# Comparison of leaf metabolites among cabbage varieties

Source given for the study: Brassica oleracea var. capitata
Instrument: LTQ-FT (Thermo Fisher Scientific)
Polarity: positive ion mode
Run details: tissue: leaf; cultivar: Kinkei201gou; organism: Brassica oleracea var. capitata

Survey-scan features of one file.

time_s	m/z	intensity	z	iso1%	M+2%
1549	834.521	1.0e4	-	-	-
1549	198.185	7.7e3	-	-	-
1555	918.302	3.9e4	-	-	-
1555	677.207	2.8e4	-	-	-
1555	306.096	1.4e4	-	-	-
1557	811.903	1.8e4	-	-	-
1557	249.206	1.7e4	-	-	-
1557	707.205	1.5e4	-	-	-
1557	324.207	1.1e4	-	-	-
1562	224.185	1.4e4	-	-	-
1562	378.017	7.7e3	-	-	-
1564	948.313	2.8e4	-	-	-
1564	308.000	1.9e4	-	-	-
1564	359.747	1.5e4	-	-	-
1566	381.035	2.9e4	-	-	-
1566	306.097	2.8e4	-	-	-
1566	382.029	2.1e4	-	-	-
1568	269.812	1.1e4	-	-	-
1570	834.521	1.3e4	-	-	-
1570	810.954	8.2e3	-	-	-
1572	551.351	2.6e4	-	-	-
1572	269.809	1.4e4	-	-	-
1572	294.264	7.7e3	-	-	-
1577	379.044	8.3e3	-	-	-
1580	541.281	2.5e4	-	-	-
1582	539.620	2.0e4	-	-	-
1584	625.162	3.2e4	-	-	-
1584	528.179	2.0e4	-	-	-
1584	142.097	1.4e4	-	-	-
1584	1147.757	1.1e4	-	-	-
1584	811.441	9.5e3	-	-	-
1586	224.185	3.8e4	-	-	-
1586	539.608	1.2e4	-	-	-
1591	850.543	1.5e4	-	-	-
1591	612.289	1.2e4	-	-	-
1593	381.035	2.8e4	-	-	-
1593	309.997	1.3e4	-	-	-
1593	1101.736	8.2e3	-	-	-
1595	359.751	1.4e4	-	-	-
1595	1118.763	9.1e3	-	-	-
1597	539.629	1.5e4	-	-	-
1597	215.850	1.1e4	-	-	-
1599	978.323	4.4e4	1	60	-
1599	1495.795	1.5e4	-	-	-
1602	737.193	2.6e4	-	-	-
1602	682.156	2.3e4	-	-	-
1602	199.029	1.4e4	-	-	-
1602	610.295	1.2e4	-	-	-
1602	1141.656	9.4e3	-	-	-
1604	381.035	3.3e4	-	-	-
1604	382.029	2.6e4	-	-	-
1604	833.517	2.4e4	-	-	-
1604	1124.605	7.7e3	-	-	-
1607	224.185	2.2e4	-	-	-
1607	198.185	1.1e4	-	-	-
1607	207.159	9.3e3	-	-	-
1609	819.415	1.0e4	-	-	-
1612	377.046	1.0e4	-	-	-
1614	1104.705	1.1e4	-	-	-
1614	324.207	1.0e4	-	-	-
1614	142.097	8.9e3	-	-	-
1616	948.313	2.4e4	-	-	-
1618	266.232	4.8e4	-	-	-
1618	198.185	1.4e4	-	-	-
1618	391.284	8.7e3	-	-	-
1618	469.339	7.5e3	-	-	-
1620	308.000	1.7e4	-	-	-
1620	359.753	1.2e4	-	-	-
1622	224.185	2.1e4	-	-	-
1622	545.943	8.3e3	-	-	-
1622	239.211	8.3e3	-	-	-
1625	539.620	1.4e4	-	-	-
1627	818.914	2.4e4	-	-	-
1627	610.273	1.5e4	-	-	-
1627	539.612	1.3e4	-	-	-
1627	269.812	1.3e4	-	-	-
1627	810.955	8.3e3	-	-	-
1630	142.097	1.1e4	-	-	-
1630	237.187	9.0e3	-	-	-
1632	810.372	4.7e4	-	-	-
1632	267.235	8.4e3	-	-	-
1636	610.260	2.5e4	-	-	-
1636	249.206	1.7e4	-	-	-
1636	309.997	1.4e4	-	-	-
1636	610.296	1.2e4	-	-	-
1639	224.185	1.8e4	-	-	-
1639	811.877	9.4e3	-	-	-
1643	359.744	1.3e4	-	-	-
1645	381.035	2.9e4	-	-	-
1645	224.185	1.6e4	-	-	-
1645	811.903	1.3e4	-	-	-
1645	379.044	9.9e3	-	-	-
1645	810.955	8.9e3	-	-	-
1647	714.128	1.4e4	-	-	-
1647	540.593	1.0e4	3	81	-
1652	376.042	4.5e4	-	-	-
1652	811.440	8.1e3	-	-	-
1655	834.406	1.2e4	-	-	-
1655	269.809	1.2e4	-	-	-
1657	266.232	4.6e4	-	-	-
1657	818.412	2.7e4	-	-	-
1657	249.206	1.8e4	-	-	-
1657	308.000	1.5e4	-	-	-
1661	266.233	3.7e4	-	-	-
1661	381.035	3.0e4	-	-	-
1661	612.289	1.1e4	-	-	-
1661	657.264	1.1e4	-	-	-
1663	269.814	1.3e4	-	-	-
1663	266.228	8.1e3	-	-	-
1666	380.036	1.7e4	-	-	-
1666	1495.808	1.7e4	-	-	-
1666	359.748	1.3e4	-	-	-
1666	539.618	1.1e4	-	-	-
1666	1119.766	1.0e4	-	-	-
1666	223.517	9.7e3	-	-	-
1666	609.233	9.0e3	-	-	-
1668	707.218	2.0e4	-	-	-
1668	199.029	1.1e4	-	-	-
1670	382.029	2.3e4	-	-	-
1670	249.206	1.8e4	-	-	-
1670	308.000	1.7e4	-	-	-
1672	241.074	9.8e3	-	-	-
1672	851.546	8.4e3	-	-	-
1672	540.604	8.2e3	-	-	-
1674	1101.735	1.0e4	-	-	-
1679	224.185	1.6e4	-	-	-
1679	379.043	1.1e4	-	-	-
1684	469.353	5.7e4	-	-	-
1684	633.255	1.5e4	-	-	-
1686	470.357	3.1e4	-	-	-
1686	551.351	2.3e4	-	-	-
1686	834.521	1.4e4	-	-	-
1688	235.173	8.8e3	-	-	-
1690	249.206	1.6e4	-	-	-
1690	1147.756	9.9e3	-	-	-
1693	199.029	1.2e4	-	-	-
1693	1133.740	1.2e4	-	-	-
1693	1104.705	8.1e3	-	-	-
1693	626.279	7.6e3	-	-	-
1695	1121.730	1.4e4	-	-	-
1695	812.419	1.2e4	-	-	-
1697	266.232	4.5e4	-	-	-
1697	198.185	1.1e4	-	-	-
1697	611.213	7.6e3	-	-	-
1699	377.046	8.9e3	-	-	-
1699	611.263	8.1e3	-	-	-
1703	819.415	1.5e4	-	-	-
1703	324.207	8.5e3	-	-	-
1706	469.353	5.6e4	-	-	-
1706	142.097	9.6e3	-	-	-
1708	249.206	1.5e4	-	-	-
1708	267.236	9.3e3	-	-	-
1711	810.874	3.9e4	-	-	-
1713	199.029	1.2e4	-	-	-
1715	241.074	1.5e4	-	-	-
1715	359.751	1.3e4	-	-	-
1717	308.000	1.5e4	-	-	-
1717	359.742	1.1e4	-	-	-
1717	1119.767	8.0e3	-	-	-
1720	607.264	2.0e4	-	-	-
1720	379.045	1.0e4	-	-	-
1722	612.288	1.2e4	-	-	-
1722	269.811	1.2e4	-	-	-
1722	1124.607	8.4e3	-	-	-
1724	142.097	1.2e4	-	-	-
1724	1104.704	8.5e3	-	-	-
1726	1124.605	7.6e3	-	-	-
1728	640.286	1.1e4	-	-	-
1728	1141.655	8.3e3	-	-	-
1730	810.938	1.6e4	-	-	-
1730	223.518	1.1e4	-	-	-
1730	215.850	1.1e4	-	-	-
1733	224.185	1.8e4	-	-	-
1735	309.997	1.5e4	-	-	-
1735	539.628	1.5e4	-	-	-
1735	702.505	7.9e3	-	-	-
1738	551.351	2.5e4	-	-	-
1738	811.376	2.1e4	-	-	-
1738	269.813	1.2e4	-	-	-
1738	1104.702	9.8e3	-	-	-
1738	1118.764	9.0e3	-	-	-
1738	540.939	8.8e3	-	-	-
1738	834.407	8.6e3	-	-	-
1740	811.401	2.8e4	-	-	-
1740	308.000	1.5e4	-	-	-
1740	1126.687	7.6e3	-	-	-
1744	198.185	1.1e4	-	-	-
1744	236.177	9.5e3	-	-	-
1747	380.037	1.7e4	-	-	-
1749	266.232	4.6e4	-	-	-
1749	249.206	1.8e4	-	-	-
1749	1118.792	7.6e3	-	-	-
1751	266.228	9.7e3	-	-	-
1751	540.927	8.1e3	-	-	-
1753	381.035	2.9e4	-	-	-
1753	539.621	1.6e4	-	-	-
1753	308.000	1.4e4	-	-	-
1755	224.185	1.7e4	-	-	-
1755	1141.654	7.9e3	-	-	-
1760	610.274	2.3e4	-	-	-
